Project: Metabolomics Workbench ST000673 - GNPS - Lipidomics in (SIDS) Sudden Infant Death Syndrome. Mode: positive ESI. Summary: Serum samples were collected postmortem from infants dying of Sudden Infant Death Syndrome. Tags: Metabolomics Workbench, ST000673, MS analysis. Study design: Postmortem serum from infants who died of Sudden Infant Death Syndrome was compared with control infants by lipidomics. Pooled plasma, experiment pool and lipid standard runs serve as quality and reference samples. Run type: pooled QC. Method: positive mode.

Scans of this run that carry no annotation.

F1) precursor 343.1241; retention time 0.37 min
m/z (Th)     Abundance
-------------------------
96.9226      35
112.8964     14
120.9647     5
166.9464     5
202.9697     4
245.0265     5
260.9273     100
260.9779     6
261.0540     8
268.8308     6
282.9767     5
285.1180     5
307.0919     51

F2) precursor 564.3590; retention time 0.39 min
m/z (Th)     Abundance
-------------------------
112.8951     34
114.8918     24
136.9389     35
171.1006     11
218.9437     15
234.9159     22
255.1581     11
257.1739     15
268.8268     11
270.8282     32
286.7997     21
292.8742     51
294.8718     55
300.9422     16
302.9426     17
308.8466     24
310.8440     28
316.9218     13
343.2462     30
368.7950     12
368.8564     11
400.9285     18
425.2560     23
443.2516     15
464.7795     10
466.2520     22
466.7808     100
466.9516     12
482.9240     10
504.8664     11
511.3296     15
515.2749     18
526.2433     18
528.2131     14
529.3314     51
547.3405     26

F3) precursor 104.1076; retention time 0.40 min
m/z (Th)     Abundance
-------------------------
58.0662      41
59.0738      4
60.0817      56
104.1041     100

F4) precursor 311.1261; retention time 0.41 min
m/z (Th)     Abundance
-------------------------
112.8948     6
114.8932     20
136.9395     4
138.9366     2
209.1179     2
210.8713     2
212.8691     6
212.9718     2
228.9517     1
228.9839     1
234.9220     1
237.1122     1
250.9345     1
251.0455     1
311.1249     100

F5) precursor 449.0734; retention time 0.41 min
m/z (Th)     Abundance
-------------------------
351.0967     100
449.0716     30

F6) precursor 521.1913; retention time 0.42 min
m/z (Th)     Abundance
-------------------------
136.9412     2
229.1396     1
230.1462     1
234.9170     1
243.0184     3
257.1734     1
258.1760     1
316.2199     1
316.9077     1
323.0679     1
325.0198     1
332.8951     1
340.9941     1
341.1509     1
400.2420     1
422.9371     1
422.9971     3
423.1292     1
460.9896     1
485.3105     1
486.3141     17
504.3264     2
519.5123     1
521.1902     100

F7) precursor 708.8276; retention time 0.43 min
m/z (Th)     Abundance
-------------------------
136.9398     19
218.9432     14
234.9168     52
316.9199     53
332.8928     55
414.8959     42
430.8696     6
512.8729     77
528.8517     13
610.8502     100
611.3412     8
708.8253     82

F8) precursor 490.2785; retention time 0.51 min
m/z (Th)     Abundance
-------------------------
104.1079     100
257.1763     6
285.2061     7
455.2979     32
473.2141     4
473.3106     13
490.2822     36

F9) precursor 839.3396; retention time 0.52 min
m/z (Th)     Abundance
-------------------------
425.1355     42
453.1659     100
839.3395     13

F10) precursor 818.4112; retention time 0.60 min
m/z (Th)     Abundance
-------------------------
119.0853     11
281.1375     6
387.1796     25
404.2066     14
415.2112     100
432.2379     48
818.4091     27

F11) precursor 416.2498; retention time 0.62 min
m/z (Th)     Abundance
-------------------------
119.0855     100
120.0887     63
135.0800     8
136.0835     5

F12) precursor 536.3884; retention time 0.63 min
m/z (Th)     Abundance
-------------------------
159.1381     5
203.1640     5
438.1964     5
453.1647     10
454.1700     100
501.3415     4
527.8743     20
536.3891     89

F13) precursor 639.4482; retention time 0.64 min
m/z (Th)     Abundance
-------------------------
89.0590      2
133.0856     3
177.1118     2
225.1948     41
415.2128     3
437.1888     2
453.1663     9
630.9355     8
639.4479     100

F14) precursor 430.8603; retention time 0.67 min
m/z (Th)     Abundance
-------------------------
69.0380      5
107.0823     8
119.0841     27
120.0918     10
121.0977     7
133.0643     100
133.0959     14
134.0641     9
135.0837     11
177.1240     4
199.1454     9
227.2005     7
243.1625     5
263.1280     15
264.1352     12
269.1942     5
279.1276     23
280.1282     20
297.1303     55
297.1421     14
367.3001     16
377.2730     9
377.3004     9
395.2988     51
396.2001     15
413.1870     25
413.2987     29
413.3230     18
414.1978     36
414.2113     12
415.2108     27

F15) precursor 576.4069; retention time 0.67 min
m/z (Th)     Abundance
-------------------------
162.1123     7
257.1728     13
285.2054     16
343.2489     8
371.2781     4
455.3015     20
541.3718     100
559.3857     33
576.4067     50

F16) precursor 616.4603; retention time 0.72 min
m/z (Th)     Abundance
-------------------------
145.1217     3
159.1376     7
203.1626     4
497.1412     5
498.1493     18
557.1632     83
599.4373     17
616.4597     100

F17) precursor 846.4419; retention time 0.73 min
m/z (Th)     Abundance
-------------------------
119.0855     12
135.0804     5
281.1385     12
415.2100     100
432.2368     38
846.4392     13

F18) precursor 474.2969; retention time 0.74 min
m/z (Th)     Abundance
-------------------------
59.0631      80
60.0653      9
60.0840      8
88.1138      14
119.0854     58
135.0793     13
281.1390     9
397.1954     4
411.3466     4
415.2105     100
457.2204     32

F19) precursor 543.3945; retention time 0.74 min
m/z (Th)     Abundance
-------------------------
59.0515      2
87.0808      3
89.0610      3
101.0940     2
103.0742     2
129.1015     15
129.1377     8
133.0848     5
147.0998     2
159.1368     4
171.1006     2
177.1133     2
191.1278     2
203.1585     3
205.1419     2
229.1393     4
278.7061     2
282.2043     2
283.1765     8
285.7077     3
293.1814     4
319.2358     2
327.1961     3
328.2075     2
349.2617     2
437.1790     3
437.1960     9
485.3092     14
508.3426     7
508.3914     4
525.3517     2
526.3779     3
526.4026     2
534.8829     15
535.3818     7
543.3962     100

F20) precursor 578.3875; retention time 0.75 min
m/z (Th)     Abundance
-------------------------
229.1426     5
287.1833     8
315.2149     12
457.2808     5
485.3087     21
543.3514     100
578.3902     49

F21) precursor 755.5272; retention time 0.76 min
m/z (Th)     Abundance
-------------------------
119.0863     2
133.0854     2
145.1232     2
147.0985     2
159.1360     2
177.1134     2
189.1464     2
191.1284     2
203.1635     2
205.1466     2
341.2044     4
415.2118     8
416.2162     12
417.2138     3
417.2320     2
418.2271     2
432.2348     4
433.2398     3
435.1733     2
437.1933     36
453.1638     6
453.1964     2
747.0104     2
755.5262     100

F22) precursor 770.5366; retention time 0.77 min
m/z (Th)     Abundance
-------------------------
283.1683     22
339.2305     100
415.2103     10
770.5292     38

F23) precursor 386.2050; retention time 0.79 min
m/z (Th)     Abundance
-------------------------
83.0503      7
175.0141     5
257.0573     10
313.1209     96
369.1833     100
386.2090     18

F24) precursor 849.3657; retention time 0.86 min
m/z (Th)     Abundance
-------------------------
415.2131     6
416.2165     12
417.2180     10
418.2208     5
433.2393     4
435.1624     100
437.1914     42
453.1657     9

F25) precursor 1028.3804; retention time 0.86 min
m/z (Th)     Abundance
-------------------------
614.1792     100
616.1754     16
1028.3854    37

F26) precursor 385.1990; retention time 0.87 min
m/z (Th)     Abundance
-------------------------
105.0694     4
133.0639     100
251.1281     41

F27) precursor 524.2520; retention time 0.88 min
m/z (Th)     Abundance
-------------------------
331.1288     13
377.0904     5
387.1926     7
395.1031     17
433.1518     8
451.1647     100
507.2256     7
524.2540     18

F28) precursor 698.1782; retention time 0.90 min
m/z (Th)     Abundance
-------------------------
521.1412     13
594.1703     19
638.1599     100
656.1691     7
698.1813     41

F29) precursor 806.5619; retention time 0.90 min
m/z (Th)     Abundance
-------------------------
89.0606      1
133.0874     1
145.1205     1
147.1033     1
177.1136     1
191.1320     1
203.1649     1
249.1697     1
391.1573     1
391.1859     3
392.1726     1
392.1937     3
415.2081     1
421.2001     1
422.2057     2
437.1963     11
438.1964     11
453.1606     1
617.1692     1
709.4401     1
789.5222     1
798.0693     1
803.9990     1
806.5699     100

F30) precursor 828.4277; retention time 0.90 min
m/z (Th)     Abundance
-------------------------
119.0854     19
247.1331     5
263.1277     21
397.2026     100
414.2281     92
415.2125     37
432.2372     19
616.1735     10
828.4280     26

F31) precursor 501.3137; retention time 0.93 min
m/z (Th)     Abundance
-------------------------
59.0624      100
102.1277     12
119.0835     37
133.0696     19
159.1087     27
171.1091     6
227.1701     7
241.1740     11
295.2096     8
381.1389     14
381.1513     14
415.2097     48
415.2352     10
419.1664     22
419.1753     10
419.1970     24
420.3472     19
441.1305     50
441.1787     15
445.1579     25
448.3589     25
466.3037     15
466.3492     54
483.3616     10
484.2402     31
484.3815     16

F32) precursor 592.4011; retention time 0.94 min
m/z (Th)     Abundance
-------------------------
287.1828     5
329.2359     5
471.2963     11
495.3911     11
499.3243     15
512.4139     32
557.3671     100
592.4081     58

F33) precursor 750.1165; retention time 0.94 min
m/z (Th)     Abundance
-------------------------
335.1278     4
437.1885     15
438.1943     16
595.1166     4
610.1481     16
616.1815     6
617.1832     14
654.1294     88
672.1430     7
750.1123     100

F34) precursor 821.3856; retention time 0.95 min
m/z (Th)     Abundance
-------------------------
407.1818     84
437.1904     100
453.1675     16
479.2388     9
804.5696     5
821.3817     45

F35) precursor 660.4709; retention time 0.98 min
m/z (Th)     Abundance
-------------------------
59.0538      1
89.0598      2
101.0994     1
115.1134     1
131.1077     1
133.0856     3
147.1033     1
159.1360     2
177.1117     2
191.1273     1
203.1595     1
205.1472     1
229.2184     1
249.1584     1
395.2666     1
407.2924     1
503.3071     4
527.3657     1
616.1664     1
618.1544     1
618.1702     1
618.1955     1
619.1833     11
625.3806     1
643.3582     1
643.4095     1
643.4418     1
643.4706     3
651.9395     1
651.9636     1
652.4567     1
658.3434     1
660.4709     100

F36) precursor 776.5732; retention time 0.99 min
m/z (Th)     Abundance
-------------------------
159.1373     1
229.1444     1
257.1733     2
315.2147     1
427.2701     2
485.3091     5
513.3400     3
571.3867     2
616.1754     3
617.1752     10
655.4024     2
683.4369     2
741.4744     31
759.4916     4
759.5444     2
776.5670     100

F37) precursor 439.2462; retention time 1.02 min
m/z (Th)     Abundance
-------------------------
83.0524      6
101.1047     4
111.0451     11
119.0163     5
119.0863     80
129.0564     7
133.0646     26
151.0780     7
159.1149     3
240.1502     5
261.1105     44
269.2291     4
287.2371     5
304.1297     5
305.1733     12
338.2093     11
350.2922     7
368.3004     10
375.3401     3
386.3074     18
386.3288     6
403.3148     7
421.3404     11
422.3333     4
439.2437     100

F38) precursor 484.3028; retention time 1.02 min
m/z (Th)     Abundance
-------------------------
88.1130      23
89.0618      5
100.1142     6
133.0850     6
177.1113     4
273.2441     5
327.2007     10
389.3446     8
395.3288     8
397.2014     5
403.3557     26
413.3402     30
421.3623     9
431.3527     62
449.3619     42
467.3648     100
484.3031     63

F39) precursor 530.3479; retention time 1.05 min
m/z (Th)     Abundance
-------------------------
74.0983      13
88.1128      10
119.0840     2
133.0923     2
155.1348     3
161.1343     3
165.1332     2
184.0739     2
197.1539     3
207.1777     3
245.2190     3
245.2325     2
253.2510     3
257.1737     3
261.1103     6
263.2368     9
279.2326     2
281.2463     38
299.2564     3
317.2683     11
319.2615     4
327.2568     4
335.1209     2
427.2753     5
459.3831     6
474.1460     3
477.3884     9
495.3805     5
495.4045     10
512.3830     5
513.2771     3
513.3130     11
513.3552     8
513.3988     8
513.4175     9
530.3471     100

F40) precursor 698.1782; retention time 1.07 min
m/z (Th)     Abundance
-------------------------
521.1381     10
594.1679     19
638.1583     100
656.1692     7
698.1795     44
